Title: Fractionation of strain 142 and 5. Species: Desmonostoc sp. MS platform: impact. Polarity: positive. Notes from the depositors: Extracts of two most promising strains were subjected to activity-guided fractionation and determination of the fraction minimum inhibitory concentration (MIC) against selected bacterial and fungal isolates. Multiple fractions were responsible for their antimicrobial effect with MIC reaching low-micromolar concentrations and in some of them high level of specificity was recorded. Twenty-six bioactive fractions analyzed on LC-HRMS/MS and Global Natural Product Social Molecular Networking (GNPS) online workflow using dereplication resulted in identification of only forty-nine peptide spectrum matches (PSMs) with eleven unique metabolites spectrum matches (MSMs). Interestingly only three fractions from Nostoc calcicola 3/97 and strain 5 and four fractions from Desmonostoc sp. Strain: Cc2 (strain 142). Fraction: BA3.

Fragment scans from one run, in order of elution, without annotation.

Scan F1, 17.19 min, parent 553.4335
<pre>
{553.434, 100}
{535.422, 18}
{369.287, 8}
{536.422, 7}
{317.258, 6}
{197.139, 5}
{277.218, 5}
{371.298, 4}
{135.121, 4}
{355.266, 4}
</pre>

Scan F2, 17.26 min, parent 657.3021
<pre>
{657.302, 100}
{639.293, 37}
{640.290, 12}
{579.270, 7}
{597.273, 4}
{580.277, 3}
{655.398, 2}
{607.272, 2}
{596.267, 2}
{569.281, 2}
{117.092, 2}
{641.300, 2}
{598.281, 2}
{339.200, 2}
</pre>

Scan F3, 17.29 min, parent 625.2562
<pre>
{625.258, 100}
{333.141, 32}
{335.136, 11}
{351.154, 10}
{333.179, 8}
{331.140, 8}
{623.375, 5}
{315.169, 4}
{330.135, 4}
{332.145, 4}
{623.356, 4}
{336.137, 4}
{347.139, 3}
{348.145, 3}
{539.215, 3}
{367.144, 3}
{349.151, 3}
</pre>

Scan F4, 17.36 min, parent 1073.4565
<pre>
{1073.456, 100}
{644.289, 1}
</pre>

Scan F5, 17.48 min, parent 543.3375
<pre>
{543.337, 100}
{525.329, 13}
{526.335, 7}
{541.324, 5}
{541.435, 4}
</pre>

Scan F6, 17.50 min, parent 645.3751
<pre>
{333.142, 100}
{335.138, 37}
{351.153, 26}
{331.141, 23}
{334.147, 23}
{320.262, 8}
{353.149, 7}
{352.153, 6}
{332.145, 6}
{323.224, 6}
{645.379, 4}
{349.153, 3}
{347.224, 3}
{199.029, 3}
{643.416, 3}
{199.006, 3}
{626.459, 3}
{264.070, 2}
{277.078, 2}
</pre>

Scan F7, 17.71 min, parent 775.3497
<pre>
{155.073, 100}
{241.112, 31}
{327.154, 13}
{156.076, 8}
{259.122, 6}
{345.161, 4}
{173.089, 3}
{242.115, 3}
{405.232, 3}
</pre>

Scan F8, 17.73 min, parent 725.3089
<pre>
{725.311, 100}
{639.265, 5}
{467.192, 5}
</pre>

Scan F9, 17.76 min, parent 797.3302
<pre>
{797.332, 100}
{539.218, 4}
{184.075, 3}
{625.259, 3}
{711.294, 3}
{453.178, 2}
{349.243, 1}
{626.249, 1}
{795.629, 1}
</pre>

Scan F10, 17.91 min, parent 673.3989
<pre>
{335.188, 100}
{361.207, 31}
{336.193, 15}
{377.201, 13}
{362.206, 9}
{318.246, 8}
{349.144, 4}
{378.203, 3}
{337.198, 3}
{379.248, 3}
{671.419, 3}
{349.244, 3}
{320.258, 2}
{363.224, 2}
{379.202, 2}
</pre>

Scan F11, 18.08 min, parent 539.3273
<pre>
{539.327, 100}
{340.327, 91}
{341.331, 13}
{123.119, 12}
{283.267, 6}
{300.297, 4}
{366.343, 4}
{422.406, 2}
{284.192, 1}
{537.349, 1}
{241.152, 1}
{342.332, 1}
{124.122, 1}
</pre>

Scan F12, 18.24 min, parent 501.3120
<pre>
{501.311, 100}
{499.328, 6}
{175.110, 5}
</pre>

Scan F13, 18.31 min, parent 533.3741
<pre>
{533.374, 100}
{263.243, 34}
{245.230, 19}
{337.280, 14}
{264.246, 4}
{179.182, 3}
{165.167, 3}
{246.235, 2}
{355.293, 2}
{149.134, 2}
{163.149, 2}
{95.088, 2}
{121.104, 1}
{137.133, 1}
{338.287, 1}
{135.118, 1}
{155.146, 1}
{123.118, 1}
{265.253, 1}
{177.166, 1}
{161.133, 1}
{175.150, 1}
</pre>

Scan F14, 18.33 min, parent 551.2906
<pre>
{551.291, 100}
{549.349, 13}
{375.256, 9}
{261.227, 3}
{225.111, 3}
</pre>

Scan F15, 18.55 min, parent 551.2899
<pre>
{551.291, 100}
{375.254, 10}
{261.225, 3}
{376.266, 2}
</pre>

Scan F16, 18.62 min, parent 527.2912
<pre>
{527.290, 100}
{261.225, 12}
{351.255, 12}
{353.276, 12}
{352.258, 5}
{199.027, 3}
{243.213, 2}
</pre>

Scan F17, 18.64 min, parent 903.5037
<pre>
{903.505, 100}
{577.513, 28}
{576.503, 12}
{578.513, 8}
{559.500, 6}
{560.501, 4}
{558.502, 4}
</pre>

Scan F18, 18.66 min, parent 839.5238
<pre>
{839.523, 100}
{837.503, 10}
{561.228, 4}
</pre>

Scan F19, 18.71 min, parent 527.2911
<pre>
{527.292, 100}
{351.253, 9}
{261.228, 6}
{353.269, 3}
{525.371, 2}
</pre>

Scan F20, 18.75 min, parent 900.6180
<pre>
{576.507, 100}
{577.512, 42}
{558.495, 26}
{559.499, 9}
{578.517, 6}
{540.498, 5}
{560.498, 3}
{280.271, 3}
{738.560, 2}
{900.620, 2}
{462.342, 2}
{739.568, 2}
</pre>

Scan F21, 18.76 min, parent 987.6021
<pre>
{987.599, 100}
{985.594, 4}
</pre>

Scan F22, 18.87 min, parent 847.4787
<pre>
{847.478, 100}
{847.608, 2}
</pre>

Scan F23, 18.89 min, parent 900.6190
<pre>
{576.508, 100}
{577.512, 38}
{558.497, 28}
{559.500, 10}
{280.268, 8}
{578.513, 6}
{540.487, 3}
{560.512, 2}
{738.557, 2}
{541.486, 2}
{298.284, 1}
</pre>

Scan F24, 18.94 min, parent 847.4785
<pre>
{847.480, 100}
{845.464, 3}
</pre>

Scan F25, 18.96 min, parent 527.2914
<pre>
{527.291, 100}
{351.257, 11}
{469.125, 2}
{237.223, 2}
{352.256, 1}
{133.089, 1}
</pre>

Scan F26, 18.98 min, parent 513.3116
<pre>
{513.312, 100}
{314.281, 2}
</pre>

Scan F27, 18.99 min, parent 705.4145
<pre>
{705.413, 100}
{662.500, 5}
{184.077, 4}
{703.383, 3}
{663.504, 3}
</pre>

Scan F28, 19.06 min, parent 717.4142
<pre>
{717.414, 100}
{184.076, 86}
{177.117, 4}
{715.456, 4}
</pre>

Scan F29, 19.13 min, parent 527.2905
<pre>
{527.291, 100}
{351.257, 11}
{352.258, 2}
{199.024, 1}
</pre>

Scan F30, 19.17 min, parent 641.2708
<pre>
{641.271, 100}
{554.268, 9}
{313.281, 7}
{623.246, 6}
{639.397, 5}
{537.263, 4}
{581.244, 4}
{385.189, 4}
{563.227, 3}
{561.225, 3}
</pre>
